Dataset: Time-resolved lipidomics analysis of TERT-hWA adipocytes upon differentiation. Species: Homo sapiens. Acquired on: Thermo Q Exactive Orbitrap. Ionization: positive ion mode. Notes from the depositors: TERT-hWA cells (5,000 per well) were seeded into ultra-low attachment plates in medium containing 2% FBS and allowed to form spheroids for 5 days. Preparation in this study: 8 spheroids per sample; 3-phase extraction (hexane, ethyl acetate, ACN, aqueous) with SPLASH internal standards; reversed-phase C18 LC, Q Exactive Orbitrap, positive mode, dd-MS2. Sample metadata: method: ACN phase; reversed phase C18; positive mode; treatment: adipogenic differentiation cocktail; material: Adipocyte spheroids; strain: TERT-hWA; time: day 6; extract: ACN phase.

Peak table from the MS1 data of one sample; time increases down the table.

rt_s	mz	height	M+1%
501	655.2483	1.1e5	52
501	497.3610	5.6e4	-
501	475.3789	5.0e4	-
501	445.3355	4.8e4	-
501	468.8907	3.7e4	-
501	283.1754	3.5e4	-
501	330.2640	3.4e4	-
501	371.1013	3.4e4	-
501	352.1030	3.2e4	-
501	365.3460	3.0e4	-
501	257.0999	2.6e4	-
504	439.8719	2.8e4	-
509	852.5592	1.1e5	-
509	830.5756	9.3e4	54
509	421.8892	3.5e4	-
509	541.4511	3.4e4	-
509	278.1315	2.7e4	-
512	576.4663	1.2e5	-
514	820.5080	1.0e5	-
514	724.5073	9.7e4	56
514	569.3855	7.2e4	-
514	679.4498	5.7e4	-
514	801.5989	5.1e4	69
514	385.1841	4.1e4	-
514	399.2504	3.3e4	-
514	281.1651	3.1e4	-
517	726.5053	1.6e5	43
517	385.8733	3.5e4	-
517	308.2072	3.2e4	-
517	338.3419	3.0e4	-
520	259.1522	3.1e4	-
520	381.1887	3.0e4	-
522	874.5577	1.0e5	43
522	821.5101	5.2e4	-
522	794.4918	4.0e4	-
522	294.1917	3.4e4	-
522	330.3004	2.8e4	-
525	787.6195	1.1e5	61
525	922.5002	9.9e4	-
525	738.5080	7.9e4	-
525	569.5416	7.9e4	-
525	990.4877	7.3e4	-
525	777.5392	6.2e4	-
525	404.4101	5.1e4	-
525	414.3129	3.6e4	-
525	257.1365	3.5e4	-
528	844.4837	6.5e4	-
528	662.4766	5.1e4	-
528	560.4237	3.8e4	-
528	292.2120	3.3e4	-
530	778.5375	6.7e4	-
530	360.2382	4.2e4	-
533	329.1574	6.1e4	-
536	481.4735	6.3e4	-
536	383.3313	6.1e4	-
536	390.2491	4.4e4	-
536	309.1311	3.3e4	-
536	255.1211	2.6e4	-
538	792.5775	5.0e4	-
538	776.8075	5.0e4	-
538	330.1703	3.6e4	-
538	276.8787	3.6e4	-
538	427.8471	3.4e4	-
538	421.8890	2.7e4	-
541	393.2876	3.4e4	-
541	356.9100	3.0e4	-
544	626.8452	6.8e4	-
544	906.8265	5.6e4	-
544	803.5430	5.0e4	-
544	802.5361	4.8e4	-
544	793.5409	4.4e4	-
544	541.4508	3.5e4	-
544	536.8788	3.3e4	-
544	310.2010	2.7e4	-
546	818.7817	4.6e4	-
546	440.8698	3.5e4	-
546	284.2222	2.5e4	-
549	268.1546	4.2e4	-
549	424.8976	3.3e4	-
549	297.1314	3.2e4	-
549	552.7888	2.8e4	-
552	316.1756	3.2e4	-
552	538.8002	3.2e4	-
552	319.2845	3.1e4	-
552	470.8127	3.0e4	-
552	259.2054	2.9e4	-
552	340.2121	2.7e4	-
552	309.1677	2.6e4	-
554	909.5473	1.5e5	58
554	692.5231	1.4e5	42
554	738.5081	9.4e4	-
554	627.5354	9.3e4	-
554	931.5294	9.1e4	-
554	887.5653	8.8e4	-
554	768.5543	5.2e4	-
554	764.5197	4.9e4	-
554	709.8263	4.7e4	-
554	411.1727	3.9e4	-
554	337.2348	3.9e4	-
554	714.5072	3.5e4	-
554	444.4053	3.4e4	-
554	253.2161	3.3e4	-
554	265.1425	2.9e4	-
557	327.1417	5.1e4	-
557	283.1522	5.1e4	-
557	332.9158	4.1e4	-
557	348.8255	3.7e4	-
557	766.7790	3.7e4	-
557	629.3721	3.6e4	-
557	348.2021	3.2e4	-
557	271.1532	3.1e4	-
557	480.1586	3.0e4	-
557	365.3460	2.6e4	-
560	514.8762	4.3e4	-
560	295.1156	3.7e4	-
560	582.8627	3.1e4	-
562	719.5710	1.4e5	37
562	794.5707	5.4e4	54
562	482.2879	3.3e4	-
562	974.8147	3.0e4	-
565	788.5446	8.9e4	40
565	310.9131	3.9e4	-
565	830.8091	2.9e4	-
568	572.4890	1.4e5	-
568	760.2016	9.6e4	65
568	688.5229	3.3e4	-
568	283.1904	2.9e4	-
570	757.4449	1.4e5	57
570	592.4581	1.2e5	-
570	565.3876	8.6e4	-
570	780.5201	8.6e4	-
570	647.4235	7.4e4	-
570	297.1852	6.9e4	-
570	666.6040	5.6e4	-
570	664.5290	3.7e4	-
570	416.8130	3.7e4	-
570	392.2652	3.7e4	-
570	309.2836	3.6e4	-
570	400.8280	3.4e4	-
570	787.8421	3.2e4	-
573	640.5883	1.1e5	41
573	330.2640	4.0e4	-
573	719.8545	4.0e4	-
573	400.9034	3.8e4	-
573	252.1812	3.1e4	-
573	317.8859	2.9e4	-
576	770.5683	7.7e4	53
576	339.1418	4.4e4	-
576	278.2693	3.6e4	-
578	369.8881	7.4e4	-
578	468.8155	5.3e4	-
578	402.8250	3.9e4	-
578	777.8131	3.7e4	-
581	790.5392	5.6e4	-
584	764.5586	9.3e4	49
584	752.7915	4.0e4	-
586	748.5274	1.5e5	39
586	336.2382	4.6e4	-
586	399.1783	4.4e4	-
586	319.2242	3.6e4	-
589	352.2334	5.2e4	-
589	792.5893	4.6e4	-
589	781.6435	4.2e4	-
589	352.2479	4.0e4	-
589	546.3430	3.5e4	-
592	896.6030	1.2e5	40
592	793.5467	9.1e4	-
592	759.6270	7.9e4	-
592	744.4940	7.6e4	-
592	964.5900	6.7e4	-
592	818.5868	5.5e4	-
592	304.1757	5.3e4	-
592	898.5540	5.3e4	-
592	306.1914	4.3e4	-
592	541.4509	3.7e4	-
592	431.2383	3.7e4	-
595	732.6219	1.5e5	39
595	770.5092	1.1e5	51
595	732.5002	1.0e5	-
595	890.5094	8.0e4	51
595	758.4974	6.3e4	-
595	796.5051	6.3e4	-
595	758.0834	5.9e4	-
595	776.6056	5.8e4	-
595	812.4930	5.2e4	-
595	732.4667	4.7e4	-
595	758.6262	3.9e4	-
595	330.1700	3.8e4	-
595	366.2639	3.6e4	-
595	738.7353	3.6e4	-
597	755.0380	5.5e4	-
597	517.4257	5.4e4	-
597	404.2644	4.1e4	-
597	265.1800	3.6e4	-
597	262.2530	2.9e4	-
600	729.5913	7.2e4	-
600	738.5044	6.9e4	-
600	252.9974	4.5e4	-
600	326.2540	3.9e4	-
600	562.4831	3.9e4	-
